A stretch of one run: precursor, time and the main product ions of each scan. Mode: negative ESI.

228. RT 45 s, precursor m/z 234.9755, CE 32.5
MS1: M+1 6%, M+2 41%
<mass_to_charge>59.012 67.935 105.031 148.938 174.952 205.065 207.952</mass_to_charge>
<RelativeIntensity>100.0 1.9 1.6 3.5 2.4 5.8 5.7</RelativeIntensity>

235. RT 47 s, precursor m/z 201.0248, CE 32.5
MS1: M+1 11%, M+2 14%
<mass_to_charge>59.012 157.035 158.892 159.014 201.025</mass_to_charge>
<RelativeIntensity>100.0 9.1 3.9 2.1 17.3</RelativeIntensity>

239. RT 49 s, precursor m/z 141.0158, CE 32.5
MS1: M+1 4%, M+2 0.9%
<mass_to_charge>59.012</mass_to_charge>
<RelativeIntensity>100.0</RelativeIntensity>

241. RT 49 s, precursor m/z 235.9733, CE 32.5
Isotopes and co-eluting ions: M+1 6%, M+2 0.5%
<mass_to_charge>51.055 59.012 176.959 191.983 208.949 235.973</mass_to_charge>
<RelativeIntensity>1.0 100.0 1.6 7.4 3.3 2.0</RelativeIntensity>

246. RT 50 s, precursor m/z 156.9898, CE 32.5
<mass_to_charge>57.033 59.012 66.008 113.059 113.095 114.933</mass_to_charge>
<RelativeIntensity>1.5 100.0 1.4 1.6 2.5 3.3</RelativeIntensity>

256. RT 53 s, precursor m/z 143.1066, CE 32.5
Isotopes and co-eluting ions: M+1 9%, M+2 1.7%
<mass_to_charge>59.012 61.017 71.049 73.028 83.048 85.003 99.080 115.919 125.060 143.107</mass_to_charge>
<RelativeIntensity>2.1 0.9 0.7 0.5 0.6 11.7 1.0 1.8 1.0 100.0</RelativeIntensity>

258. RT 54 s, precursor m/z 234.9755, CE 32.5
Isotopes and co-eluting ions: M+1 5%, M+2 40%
<mass_to_charge>59.012 79.956 89.924 92.099 104.006 148.938 172.914 175.962 190.041 205.065 207.951</mass_to_charge>
<RelativeIntensity>100.0 1.3 1.5 1.7 1.6 2.5 1.5 1.5 1.5 3.1 7.5</RelativeIntensity>

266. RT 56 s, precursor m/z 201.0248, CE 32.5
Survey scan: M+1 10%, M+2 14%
<mass_to_charge>59.012 157.035 158.892 159.014 201.025</mass_to_charge>
<RelativeIntensity>100.0 7.0 1.8 2.3 15.5</RelativeIntensity>

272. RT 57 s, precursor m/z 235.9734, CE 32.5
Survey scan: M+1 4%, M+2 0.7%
<mass_to_charge>59.012 60.016 75.075 176.959 179.800 191.983 192.115 208.950 235.973</mass_to_charge>
<RelativeIntensity>100.0 1.8 1.1 1.2 1.3 6.4 2.8 5.0 1.7</RelativeIntensity>

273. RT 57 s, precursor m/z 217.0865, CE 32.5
<mass_to_charge>59.012 92.102 105.948 132.981 158.073 173.096 174.031 174.992 184.858 189.091 202.063 217.087</mass_to_charge>
<RelativeIntensity>60.1 1.2 1.0 1.4 1.4 15.2 1.6 25.2 2.5 1.6 1.7 100.0</RelativeIntensity>

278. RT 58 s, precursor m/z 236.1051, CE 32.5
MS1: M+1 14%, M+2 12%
<mass_to_charge>59.012 60.016 92.099 148.053 177.091 191.983 192.115 208.950 217.086 218.094 230.811 236.105</mass_to_charge>
<RelativeIntensity>100.0 1.7 1.4 1.3 14.7 6.4 35.2 4.1 1.9 9.9 1.0 92.6</RelativeIntensity>

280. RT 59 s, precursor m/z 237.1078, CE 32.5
<mass_to_charge>59.012 60.016 79.956 80.964 106.979 178.095 193.065 193.119 207.080 219.098</mass_to_charge>
<RelativeIntensity>50.4 3.7 100.0 5.0 11.9 3.1 3.4 9.8 6.6 3.4</RelativeIntensity>

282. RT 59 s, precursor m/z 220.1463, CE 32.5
<mass_to_charge>52.317 65.254 66.548 68.164 75.499 75.672 102.240 205.123 220.146</mass_to_charge>
<RelativeIntensity>1.3 1.1 1.2 1.3 1.4 1.2 1.3 8.5 100.0</RelativeIntensity>

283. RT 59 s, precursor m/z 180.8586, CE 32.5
<mass_to_charge>59.012 61.088 63.970 83.024 101.023 120.025 123.056 180.858</mass_to_charge>
<RelativeIntensity>5.5 1.7 1.9 6.6 4.3 1.8 2.8 100.0</RelativeIntensity>

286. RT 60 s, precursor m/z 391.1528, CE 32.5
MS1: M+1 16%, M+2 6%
<mass_to_charge>52.907 55.982 92.102 96.968 98.133 110.019 129.947 135.980 200.069 220.147 221.155 236.105 293.176</mass_to_charge>
<RelativeIntensity>7.0 7.8 10.7 29.0 8.8 7.7 8.1 8.6 8.7 27.0 79.4 100.0 20.6</RelativeIntensity>

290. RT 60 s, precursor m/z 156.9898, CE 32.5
<mass_to_charge>57.033 59.012 68.925 113.096 113.925 114.933</mass_to_charge>
<RelativeIntensity>1.7 100.0 1.5 4.2 5.4 2.1</RelativeIntensity>

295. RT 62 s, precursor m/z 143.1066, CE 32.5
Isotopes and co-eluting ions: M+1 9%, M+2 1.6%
<mass_to_charge>57.033 59.013 59.015 61.017 71.049 83.049 85.003 85.028 97.065 99.080 99.925 115.919 125.035 125.059 143.107</mass_to_charge>
<RelativeIntensity>0.8 4.0 0.9 2.6 0.8 1.1 14.5 1.0 1.2 2.9 0.9 2.8 1.4 0.7 100.0</RelativeIntensity>

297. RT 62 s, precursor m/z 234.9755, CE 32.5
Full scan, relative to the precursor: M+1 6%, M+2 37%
<mass_to_charge>59.012 92.099 131.972 148.938 150.106 164.873 190.042 190.986 205.064 207.951 234.975</mass_to_charge>
<RelativeIntensity>100.0 1.5 1.7 3.2 1.5 1.4 7.9 2.2 6.3 7.3 2.1</RelativeIntensity>

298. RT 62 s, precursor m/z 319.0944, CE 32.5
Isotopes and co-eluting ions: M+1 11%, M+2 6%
<mass_to_charge>145.998 156.139 195.828 237.091</mass_to_charge>
<RelativeIntensity>4.4 4.3 4.5 100.0</RelativeIntensity>

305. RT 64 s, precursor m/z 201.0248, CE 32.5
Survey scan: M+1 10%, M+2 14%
<mass_to_charge>59.012 157.035 158.892 159.014 201.025</mass_to_charge>
<RelativeIntensity>100.0 8.9 1.9 3.2 14.0</RelativeIntensity>

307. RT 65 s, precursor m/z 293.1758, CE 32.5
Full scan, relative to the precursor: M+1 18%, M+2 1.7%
<mass_to_charge>71.012 131.857 136.088 192.114 193.159 205.124 218.095 220.146 221.154 236.105 237.113 249.186 293.176</mass_to_charge>
<RelativeIntensity>6.7 1.0 1.8 5.5 7.0 1.2 1.1 43.2 100.0 79.2 1.4 2.7 4.7</RelativeIntensity>

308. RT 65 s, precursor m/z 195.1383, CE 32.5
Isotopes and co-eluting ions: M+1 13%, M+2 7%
<mass_to_charge>57.058 93.044 104.933 109.065 137.071 154.926 167.143 176.894 195.138</mass_to_charge>
<RelativeIntensity>2.5 4.6 3.1 3.9 4.1 3.0 7.6 7.3 100.0</RelativeIntensity>

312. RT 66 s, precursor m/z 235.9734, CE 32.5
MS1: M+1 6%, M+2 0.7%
<mass_to_charge>59.012 60.016 176.959 177.092 191.983 192.115 208.949 218.877 235.972</mass_to_charge>
<RelativeIntensity>100.0 1.2 1.3 2.0 7.3 2.1 4.4 1.0 1.2</RelativeIntensity>

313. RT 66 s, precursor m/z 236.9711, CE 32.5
<mass_to_charge>59.012 60.016 79.956 92.098 108.061 119.124 174.128 194.982</mass_to_charge>
<RelativeIntensity>100.0 5.4 20.3 2.8 2.4 2.3 2.5 3.3</RelativeIntensity>

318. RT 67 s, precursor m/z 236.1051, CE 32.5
<mass_to_charge>59.012 60.016 191.983 192.114 208.950 236.104</mass_to_charge>
<RelativeIntensity>100.0 1.7 7.0 3.3 2.7 9.8</RelativeIntensity>

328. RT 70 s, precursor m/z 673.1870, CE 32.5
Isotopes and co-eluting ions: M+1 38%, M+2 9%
<mass_to_charge>107.083 211.989 213.209 221.968 313.750 510.159 529.144 538.583 557.173 601.165</mass_to_charge>
<RelativeIntensity>9.1 8.3 8.4 8.6 10.2 44.3 19.0 9.0 9.0 100.0</RelativeIntensity>

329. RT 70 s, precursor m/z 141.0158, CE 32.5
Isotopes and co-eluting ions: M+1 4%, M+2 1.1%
<mass_to_charge>59.012</mass_to_charge>
<RelativeIntensity>100.0</RelativeIntensity>

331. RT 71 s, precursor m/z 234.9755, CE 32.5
<mass_to_charge>59.012 131.972 148.938 175.962 207.952 234.976</mass_to_charge>
<RelativeIntensity>100.0 2.2 2.2 1.1 6.6 1.6</RelativeIntensity>

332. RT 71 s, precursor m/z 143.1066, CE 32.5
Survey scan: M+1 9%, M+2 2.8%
<mass_to_charge>57.033 59.012 71.049 85.003 97.052 97.064 99.080 115.919 120.145 125.059 143.107</mass_to_charge>
<RelativeIntensity>0.9 2.5 1.7 17.8 1.1 1.5 3.3 4.2 1.3 1.6 100.0</RelativeIntensity>

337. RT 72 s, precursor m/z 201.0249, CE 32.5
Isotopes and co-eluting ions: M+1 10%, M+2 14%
<mass_to_charge>59.012 99.924 125.096 157.035 159.014 201.025</mass_to_charge>
<RelativeIntensity>100.0 1.2 1.2 8.1 2.6 16.1</RelativeIntensity>

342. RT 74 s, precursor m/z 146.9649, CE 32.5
<mass_to_charge>61.987</mass_to_charge>
<RelativeIntensity>100.0</RelativeIntensity>

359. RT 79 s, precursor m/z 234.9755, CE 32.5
<mass_to_charge>59.012 102.932 131.972 148.937 175.963 190.986 207.952 211.085 234.976</mass_to_charge>
<RelativeIntensity>100.0 1.8 2.0 3.1 1.7 1.2 6.7 1.1 1.4</RelativeIntensity>

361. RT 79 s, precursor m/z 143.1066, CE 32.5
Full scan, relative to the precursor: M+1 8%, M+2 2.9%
<mass_to_charge>57.033 59.012 61.017 71.049 83.049 85.003 97.065 99.080 115.919 125.060 143.107</mass_to_charge>
<RelativeIntensity>1.0 4.2 1.7 1.6 1.9 26.2 1.4 2.8 4.6 2.2 100.0</RelativeIntensity>

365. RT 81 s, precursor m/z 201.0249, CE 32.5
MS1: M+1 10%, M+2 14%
<mass_to_charge>59.012 99.924 157.035 158.892 159.014 201.025</mass_to_charge>
<RelativeIntensity>100.0 1.6 8.2 1.0 2.7 16.1</RelativeIntensity>

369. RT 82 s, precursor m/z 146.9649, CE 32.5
<mass_to_charge>61.987</mass_to_charge>
<RelativeIntensity>100.0</RelativeIntensity>

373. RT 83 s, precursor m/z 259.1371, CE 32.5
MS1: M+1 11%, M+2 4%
<mass_to_charge>51.441 55.237 55.964 58.582 59.012 92.100 122.356 137.563 227.700</mass_to_charge>
<RelativeIntensity>26.9 27.1 24.6 28.1 100.0 39.2 38.4 31.9 29.2</RelativeIntensity>

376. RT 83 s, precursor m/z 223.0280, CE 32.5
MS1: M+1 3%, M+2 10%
<mass_to_charge>59.012 60.034 61.987 74.989 99.074 149.008 166.063 195.139 223.028</mass_to_charge>
<RelativeIntensity>2.6 2.1 2.2 4.4 2.3 3.0 3.7 3.5 100.0</RelativeIntensity>

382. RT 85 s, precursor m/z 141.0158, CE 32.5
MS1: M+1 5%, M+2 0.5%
<mass_to_charge>59.012</mass_to_charge>
<RelativeIntensity>100.0</RelativeIntensity>

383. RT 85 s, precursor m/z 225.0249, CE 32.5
<mass_to_charge>65.915 74.989 92.101 164.145 225.025</mass_to_charge>
<RelativeIntensity>2.4 3.7 4.7 2.8 100.0</RelativeIntensity>

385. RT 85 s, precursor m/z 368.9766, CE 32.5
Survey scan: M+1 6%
<mass_to_charge>80.700 168.989 229.607 305.996</mass_to_charge>
<RelativeIntensity>12.5 100.0 13.8 13.3</RelativeIntensity>

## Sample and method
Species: Homo sapiens
Mass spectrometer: Thermo Q Exactive Orbitrap
Method: lipidomics, negative mode
Extract: MeOH:MeCN:H2O (5:3:2)
Material: cultured CD34+-derived reticulocytes
Data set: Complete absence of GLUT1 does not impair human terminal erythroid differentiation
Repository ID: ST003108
